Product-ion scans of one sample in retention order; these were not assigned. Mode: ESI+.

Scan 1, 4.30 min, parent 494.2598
MAJOR (20-100%) | 155.071 173.083 217.112 261.131 389.183 390.180 433.211 477.233 478.234 494.258

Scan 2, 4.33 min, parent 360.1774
MAJOR (20-100%) | 80.945 121.100 129.070 145.045 163.076 181.079 289.216 349.186 358.173 358.230

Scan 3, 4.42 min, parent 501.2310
MINOR (0-20%) | 249.147 281.016 309.160 322.170 407.133 427.160 438.288 445.292 473.170
MAJOR (20-100%) | 501.228

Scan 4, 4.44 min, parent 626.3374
MAJOR (20-100%) | 146.095 184.074 191.065 203.055 217.106 224.156 241.108 389.174 580.086 626.333

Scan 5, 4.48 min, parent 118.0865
MINOR (0-20%) | 99.948
MAJOR (20-100%) | 118.087

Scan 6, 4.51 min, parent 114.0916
MAJOR (20-100%) | 84.049 114.093

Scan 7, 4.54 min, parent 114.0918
MINOR (0-20%) | 75.587
MAJOR (20-100%) | 114.092

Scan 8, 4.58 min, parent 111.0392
MAJOR (20-100%) | 79.016 88.022 88.931 97.028 99.016

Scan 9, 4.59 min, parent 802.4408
MAJOR (20-100%) | 261.136 377.139 401.091 443.079 451.217 575.079 609.341 702.971 781.400 802.444

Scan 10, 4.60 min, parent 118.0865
MAJOR (20-100%) | 77.923 118.087

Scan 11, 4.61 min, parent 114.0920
MINOR (0-20%) | 82.478 92.164
MAJOR (20-100%) | 114.093

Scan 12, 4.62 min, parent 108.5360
MINOR (0-20%) | 91.001 91.318 97.512 98.842 99.117
MAJOR (20-100%) | 98.017 98.512 99.530

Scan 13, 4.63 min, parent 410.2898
MAJOR (20-100%) | 80.949 100.083 135.006 136.045 145.109 151.111 261.149 311.162 333.214 410.288

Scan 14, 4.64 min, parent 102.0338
MAJOR (20-100%) | 79.016 88.022 94.047 100.111

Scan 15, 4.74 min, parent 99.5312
MAJOR (20-100%) | 98.984 99.006

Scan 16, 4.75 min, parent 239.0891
MINOR (0-20%) | 141.109 167.155
MAJOR (20-100%) | 118.092 151.114 163.077 239.092

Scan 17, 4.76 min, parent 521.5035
MAJOR (20-100%) | 160.114 187.020 233.152 301.173 339.979 388.923 397.227 441.219 498.513 506.532

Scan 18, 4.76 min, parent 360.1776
MAJOR (20-100%) | 97.102 105.033 114.091 135.115 163.074 164.083 171.098 194.113 307.202 325.198

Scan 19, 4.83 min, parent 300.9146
MAJOR (20-100%) | 113.097 130.097 133.086 163.127 239.090 240.228 241.231 280.853 299.195 300.916

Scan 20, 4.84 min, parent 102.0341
MAJOR (20-100%) | 79.057 88.024 97.032 97.996

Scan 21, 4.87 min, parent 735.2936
MINOR (0-20%) | 140.065 243.726 376.120 392.199 415.053 436.875 474.217 597.693 714.210
MAJOR (20-100%) | 735.293

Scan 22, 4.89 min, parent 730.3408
MAJOR (20-100%) | 217.107 219.077 237.091 261.140 282.130 282.153 417.081 494.288 714.323 730.341

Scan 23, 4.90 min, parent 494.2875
MINOR (0-20%) | 99.047 133.089 255.185 306.279 388.852 432.109 458.271
MAJOR (20-100%) | 302.357 474.310 494.289

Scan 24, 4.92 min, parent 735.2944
MAJOR (20-100%) | 125.094 283.099 285.089 317.230 329.177 459.259 688.973 713.233 716.368 735.303

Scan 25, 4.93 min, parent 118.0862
MINOR (0-20%) | 117.274 117.717 118.327 118.554
MAJOR (20-100%) | 117.755 118.087 118.113

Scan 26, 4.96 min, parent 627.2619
MAJOR (20-100%) | 209.113 262.258 276.158 317.223 334.282 384.806 444.298 495.268 552.266 627.265

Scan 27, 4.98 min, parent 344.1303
MINOR (0-20%) | 97.077 123.079 157.023 236.082 238.080 251.083 334.177
MAJOR (20-100%) | 155.071 322.114 344.131

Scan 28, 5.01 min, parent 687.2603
MINOR (0-20%) | 235.151 413.051 463.272 498.867 633.397 640.899 642.737
MAJOR (20-100%) | 485.245 527.071 687.270

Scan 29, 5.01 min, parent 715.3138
MAJOR (20-100%) | 155.066 233.155 256.060 300.108 314.869 540.930 606.375 649.255 712.361 715.311

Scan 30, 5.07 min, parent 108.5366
MINOR (0-20%) | 86.650 88.523 89.504
MAJOR (20-100%) | 87.007 97.510 98.511

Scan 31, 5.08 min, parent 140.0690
MAJOR (20-100%) | 84.959 97.065 102.968 118.957 120.982 134.146 140.067

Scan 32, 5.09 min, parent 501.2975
MAJOR (20-100%) | 125.092 147.060 161.099 162.022 187.120 222.119 235.090 305.241 383.251 501.298

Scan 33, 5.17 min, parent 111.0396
MINOR (0-20%) | 79.025
MAJOR (20-100%) | 88.032 96.011 97.030 98.941 102.035

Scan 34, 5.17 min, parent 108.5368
MINOR (0-20%) | 89.711 98.540 98.605 100.276
MAJOR (20-100%) | 87.013 97.512 98.511

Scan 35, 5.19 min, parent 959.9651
MAJOR (20-100%) | 165.088 177.107 325.254 355.927 370.230 516.130 719.016 824.118 932.844 959.968

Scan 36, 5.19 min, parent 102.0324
MAJOR (20-100%) | 79.020 88.022 88.121 90.024 97.028

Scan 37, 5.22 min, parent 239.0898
MINOR (0-20%) | 163.079 188.922 195.123 216.008 221.228
MAJOR (20-100%) | 80.947 133.082 181.079 239.093

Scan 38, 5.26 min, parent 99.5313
MAJOR (20-100%) | 81.015 87.005 97.029

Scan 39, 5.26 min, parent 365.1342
MAJOR (20-100%) | 163.112 166.101 185.089 204.934 213.148 214.911 261.101 329.072 349.227 365.133

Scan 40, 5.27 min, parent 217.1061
MAJOR (20-100%) | 80.947 90.975 111.117 137.100 217.107

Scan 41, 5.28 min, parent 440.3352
MINOR (0-20%) | 85.031 95.084 140.086 144.122 224.135 333.309
MAJOR (20-100%) | 173.163 237.041 423.058 440.337

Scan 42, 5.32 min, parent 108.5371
MINOR (0-20%) | 87.505
MAJOR (20-100%) | 98.017 98.510

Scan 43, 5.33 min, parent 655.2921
MINOR (0-20%) | 269.173 292.872 409.178 451.301 465.319
MAJOR (20-100%) | 140.070 369.125 437.190 652.334 655.293

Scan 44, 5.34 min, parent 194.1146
MAJOR (20-100%) | 89.060 95.050 123.079 133.087 136.043 136.072 167.064 167.084 177.125 194.116

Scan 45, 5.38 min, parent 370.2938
MINOR (0-20%) | 115.071 139.112 143.145 206.123 215.147 274.951 311.230 323.228
MAJOR (20-100%) | 268.263 370.299

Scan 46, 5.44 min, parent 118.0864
MINOR (0-20%) | 110.030
MAJOR (20-100%) | 118.087

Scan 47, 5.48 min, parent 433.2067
MAJOR (20-100%) | 119.085 155.070 155.103 173.080 211.015 217.110 218.111 316.151 389.182 424.211

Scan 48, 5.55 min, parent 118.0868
MINOR (0-20%) | 96.009
MAJOR (20-100%) | 118.085

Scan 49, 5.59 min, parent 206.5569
MAJOR (20-100%) | 105.034 106.038 119.035 123.099 148.086 160.989 176.156 179.000 195.053 204.057

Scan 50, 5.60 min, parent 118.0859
MINOR (0-20%) | 106.199
MAJOR (20-100%) | 118.087

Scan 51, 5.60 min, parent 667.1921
MINOR (0-20%) | 105.035 227.175 387.231 665.436
MAJOR (20-100%) | 232.915 293.215 353.075 354.082 355.104 403.943

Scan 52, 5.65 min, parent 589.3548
MAJOR (20-100%) | 120.967 126.053 227.124 279.209 289.143 300.291 308.158 361.133 481.082 527.062

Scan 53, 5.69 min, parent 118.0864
MINOR (0-20%) | 116.969 118.120 118.135
MAJOR (20-100%) | 118.088

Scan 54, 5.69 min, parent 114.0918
MINOR (0-20%) | 98.061
MAJOR (20-100%) | 114.092

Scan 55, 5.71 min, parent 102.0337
MAJOR (20-100%) | 79.017 88.024 91.028 92.124 97.032

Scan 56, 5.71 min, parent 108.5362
MAJOR (20-100%) | 96.012 97.028 98.513 99.534

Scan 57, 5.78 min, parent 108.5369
MAJOR (20-100%) | 96.011 98.515 98.947

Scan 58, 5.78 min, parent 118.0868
MINOR (0-20%) | 118.038 118.104 118.139
MAJOR (20-100%) | 118.086

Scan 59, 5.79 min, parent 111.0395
MAJOR (20-100%) | 74.975 88.023 89.896 90.933 97.007 97.029 98.962 99.012 100.033

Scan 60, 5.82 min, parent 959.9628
MAJOR (20-100%) | 187.115 361.938 559.027 699.013 826.573 843.312 848.741 902.685 958.007 959.962

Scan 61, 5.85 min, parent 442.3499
MAJOR (20-100%) | 121.103 140.068 208.975 280.077 301.176 378.240 383.294 409.279 426.340 442.352

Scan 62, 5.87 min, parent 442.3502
MINOR (0-20%) | 85.031 85.065 133.092 383.217 398.810 423.230 424.249 424.876 440.193
MAJOR (20-100%) | 442.351

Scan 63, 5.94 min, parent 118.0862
MINOR (0-20%) | 84.104
MAJOR (20-100%) | 118.087

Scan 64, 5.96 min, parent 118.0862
MINOR (0-20%) | 116.969 118.245
MAJOR (20-100%) | 118.086

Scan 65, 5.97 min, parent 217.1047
MINOR (0-20%) | 177.017
MAJOR (20-100%) | 105.037 129.054 163.076 171.139 217.101

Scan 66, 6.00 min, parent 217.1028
MAJOR (20-100%) | 107.101 183.101 195.125

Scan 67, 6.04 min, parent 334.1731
MAJOR (20-100%) | 149.063 221.080 236.069 237.231 253.213 255.227 267.100 290.878 292.950 332.228

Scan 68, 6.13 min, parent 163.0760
MINOR (0-20%) | 126.084
MAJOR (20-100%) | 84.963 91.054 105.034 106.034 135.115 143.993 163.077

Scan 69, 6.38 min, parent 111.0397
MAJOR (20-100%) | 74.977 88.021 91.026 97.030 99.014

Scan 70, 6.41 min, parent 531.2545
MAJOR (20-100%) | 124.990 125.101 177.128 238.983 273.039 300.046 405.182 411.306 507.495 531.253

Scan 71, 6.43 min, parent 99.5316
MINOR (0-20%) | 90.562
MAJOR (20-100%) | 79.015 81.520 88.024 90.527 97.532 99.530

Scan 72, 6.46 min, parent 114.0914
MINOR (0-20%) | 78.570 83.861 111.698
MAJOR (20-100%) | 80.454 114.093

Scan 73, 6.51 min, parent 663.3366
MINOR (0-20%) | 371.167 389.300 425.351 544.385 561.395 577.824
MAJOR (20-100%) | 103.075 375.215 543.380 663.335

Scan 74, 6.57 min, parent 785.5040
MAJOR (20-100%) | 117.070 134.091 140.070 213.230 317.227 688.519 694.479 715.385 729.432 754.693

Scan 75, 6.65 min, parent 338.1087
MAJOR (20-100%) | 132.981 254.078 275.277 283.166 303.315 309.107 319.277 321.860 326.829 331.098

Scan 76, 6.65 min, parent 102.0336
MAJOR (20-100%) | 79.020 88.023 95.027 97.024 98.027

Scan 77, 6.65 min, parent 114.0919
MINOR (0-20%) | 80.110
MAJOR (20-100%) | 81.013 114.090

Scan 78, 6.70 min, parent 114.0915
MAJOR (20-100%) | 97.065 114.091

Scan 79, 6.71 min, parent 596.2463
MAJOR (20-100%) | 135.002 149.064 163.077 164.078 193.086 217.967 228.125 341.094 341.205 459.203

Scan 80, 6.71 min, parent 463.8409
MAJOR (20-100%) | 133.082 158.964 169.202 232.154 253.050 318.978 339.961 373.214 412.268 455.840

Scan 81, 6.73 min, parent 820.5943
MAJOR (20-100%) | 89.061 103.042 113.133 177.104 257.247 429.094 669.051 671.738 796.902 820.595

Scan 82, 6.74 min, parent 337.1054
MINOR (0-20%) | 226.965 270.937
MAJOR (20-100%) | 89.061 114.093 151.102 302.890 319.695 320.311 337.106

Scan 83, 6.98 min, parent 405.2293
MAJOR (20-100%) | 90.067 288.912 324.011 325.271 331.164 335.887 335.963 337.101 339.247 399.274

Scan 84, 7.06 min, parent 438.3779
MAJOR (20-100%) | 89.063 90.067 133.087 165.049 183.217 392.841 421.353 422.342 422.353 438.374

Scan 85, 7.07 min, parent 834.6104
MINOR (0-20%) | 608.325
MAJOR (20-100%) | 89.060 133.085 140.069 175.099 177.111 266.168 310.892 314.101 834.615

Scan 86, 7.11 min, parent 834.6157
MAJOR (20-100%) | 127.149 144.036 165.131 197.141 306.133 348.904 471.238 573.141 832.534 834.611

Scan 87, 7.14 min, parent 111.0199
MAJOR (20-100%) | 88.024 91.036 97.010 97.028 99.013 100.015 100.954

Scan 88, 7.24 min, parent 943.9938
MINOR (0-20%) | 271.166 351.132 646.411 729.952 734.325 756.632
MAJOR (20-100%) | 125.097 383.847 468.335 943.997

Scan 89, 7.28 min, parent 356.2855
MINOR (0-20%) | 132.970 147.120 257.184 259.990 265.238 288.921 313.295 338.337 354.331
MAJOR (20-100%) | 356.284

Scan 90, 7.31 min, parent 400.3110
MINOR (0-20%) | 174.141 271.966 341.110
MAJOR (20-100%) | 114.095 117.934 203.985 314.228 394.182 398.266 400.310

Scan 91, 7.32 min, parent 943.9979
MINOR (0-20%) | 219.973 288.922 665.724 676.441
MAJOR (20-100%) | 335.268 360.838 421.857 448.090 495.693 943.990

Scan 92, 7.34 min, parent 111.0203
MAJOR (20-100%) | 88.021 89.002 97.026 98.007 98.951 100.960 102.124 109.023 111.018

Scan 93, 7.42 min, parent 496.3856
MAJOR (20-100%) | 108.093 133.094 184.883 229.123 257.298 299.188 316.954 451.362 479.384 496.381

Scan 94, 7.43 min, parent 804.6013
MINOR (0-20%) | 127.146 177.115 265.176 283.169 311.188
MAJOR (20-100%) | 131.074 133.083 141.161 787.568 804.605

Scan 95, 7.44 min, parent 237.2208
MAJOR (20-100%) | 97.102 121.108 135.117 136.124 137.137 151.155 163.089 174.897 177.229 237.224

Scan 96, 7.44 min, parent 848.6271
MAJOR (20-100%) | 182.983 194.000 244.876 357.267 412.926 629.331 808.007 809.030 834.668 848.628

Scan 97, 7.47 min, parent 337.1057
MINOR (0-20%) | 184.168 281.152 321.212 335.287
MAJOR (20-100%) | 85.098 151.099 152.102 217.046 325.350 337.101

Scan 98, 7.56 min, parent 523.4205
MAJOR (20-100%) | 117.092 133.059 247.209 330.311 421.114 449.328 481.086 490.356 518.979 523.427

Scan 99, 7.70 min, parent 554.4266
MAJOR (20-100%) | 117.958 133.085 177.110 195.123 221.142 259.171 271.262 354.889 414.301 537.424

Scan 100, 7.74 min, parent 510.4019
MAJOR (20-100%) | 80.947 221.136 265.258 271.268 309.283 311.169 315.847 466.380 493.411 510.405

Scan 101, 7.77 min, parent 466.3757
MAJOR (20-100%) | 103.078 133.090 239.151 351.195 421.357 440.752 449.387 449.677 450.399 466.370

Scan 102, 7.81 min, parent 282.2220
MINOR (0-20%) | 97.104 130.086 134.103 150.033 189.166 211.130 217.099 219.225 266.782
MAJOR (20-100%) | 282.220

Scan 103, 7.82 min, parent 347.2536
MAJOR (20-100%) | 91.055 107.091 172.025 189.048 211.032 302.030 303.022 331.345 333.294 335.254

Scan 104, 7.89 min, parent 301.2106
MAJOR (20-100%) | 107.070 119.085 220.858 254.929 258.253 259.904 261.892 265.225 283.180 301.212

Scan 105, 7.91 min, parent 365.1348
MAJOR (20-100%) | 133.087 156.195 161.016 184.889 237.112 290.072 320.286 322.039 363.271 365.140

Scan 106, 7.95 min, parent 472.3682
MINOR (0-20%) | 97.101 164.991 231.075 306.844 361.753 438.326 439.326 447.749 470.683
MAJOR (20-100%) | 472.368

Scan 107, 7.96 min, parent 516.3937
MAJOR (20-100%) | 143.083 184.914 305.279 316.197 353.995 371.271 398.270 401.884 496.437 516.394

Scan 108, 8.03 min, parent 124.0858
MAJOR (20-100%) | 124.088 124.118

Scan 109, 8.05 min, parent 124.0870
MINOR (0-20%) | 121.955
MAJOR (20-100%) | 124.088

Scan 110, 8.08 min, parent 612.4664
MAJOR (20-100%) | 114.029 133.085 229.081 242.874 289.142 301.135 360.329 392.751 609.434 612.468

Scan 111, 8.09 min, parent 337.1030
MAJOR (20-100%) | 125.130 182.900 236.876 241.231 251.137 295.091 307.167 319.287 321.212 337.107

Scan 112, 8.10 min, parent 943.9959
MAJOR (20-100%) | 246.050 285.818 482.849 500.106 560.382 660.120 671.857 874.896 937.208 943.986

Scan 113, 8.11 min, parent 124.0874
MINOR (0-20%) | 104.090
MAJOR (20-100%) | 124.089

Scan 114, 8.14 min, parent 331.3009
MAJOR (20-100%) | 75.027 94.042 111.064 147.113 165.088 278.164 313.203 313.288 314.284 331.300

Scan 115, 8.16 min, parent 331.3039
MAJOR (20-100%) | 95.086 111.119 149.060 150.064 167.035 247.884 252.184 302.261 313.319 329.253

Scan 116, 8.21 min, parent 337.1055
MAJOR (20-100%) | 89.055 123.123 133.985 151.097 184.892 185.896 226.953 247.234 318.386 337.106

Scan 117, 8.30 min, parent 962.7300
MAJOR (20-100%) | 115.110 173.152 184.889 246.141 303.832 922.015 929.762 946.720 959.018 962.743

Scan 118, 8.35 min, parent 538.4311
MAJOR (20-100%) | 89.058 96.930 177.149 178.156 195.123 283.169 493.405 494.411 522.445 538.434

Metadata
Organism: Homo sapiens
Acquired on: maXis
Study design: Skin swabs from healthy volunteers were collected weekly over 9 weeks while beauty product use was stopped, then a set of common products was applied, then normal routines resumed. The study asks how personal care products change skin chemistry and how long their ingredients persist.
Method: C18 positive ESI, maXis Q-TOF
Material: skin swab, Armpit
Time: week 9
Treatment: personal products resumed
Clinical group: healthy
Title: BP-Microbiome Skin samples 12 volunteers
